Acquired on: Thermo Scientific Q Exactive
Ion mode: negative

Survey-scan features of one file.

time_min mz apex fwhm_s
2.32 363.209 3.8e5 5
2.32 312.132 3.6e5 5
2.32 124.991 2.1e5 7
2.32 465.267 1.8e5 5
2.32 263.632 1.4e5 5
2.33 250.019 4.5e5 12
2.33 300.619 4.3e5 19
2.33 392.317 3.6e5 5
2.33 339.217 3.4e5 5
2.33 255.212 3.0e5 5
2.33 363.327 6.5e5 5
2.33 423.220 4.2e5 5
2.33 96.960 3.8e5 1
2.33 394.332 3.4e5 5
2.33 339.326 2.3e5 5
2.33 325.311 2.0e5 4
2.33 324.114 1.8e5 10
2.33 348.642 1.4e5 3
2.33 355.668 1.4e5 3
2.34 360.200 4.1e5 6
2.34 323.188 3.4e5 4
2.34 382.332 2.7e5 4
2.34 351.326 1.9e5 4
2.34 337.310 9.3e5 5
2.34 368.316 4.3e5 6
2.34 402.300 2.4e5 5
2.34 337.167 2.2e5 3
2.34 346.246 1.4e5 2
2.34 302.101 1.2e5 2
2.35 357.279 9.4e5 5
2.35 335.295 3.4e5 3
2.35 355.166 2.9e5 5
2.35 350.175 2.7e5 4
2.35 169.087 2.7e5 5
2.35 296.118 2.6e5 6
2.35 229.196 2.2e5 3
2.35 509.257 1.8e5 6
2.35 263.013 1.7e5 6
2.35 263.130 5.6e5 6
2.35 269.139 4.4e5 6
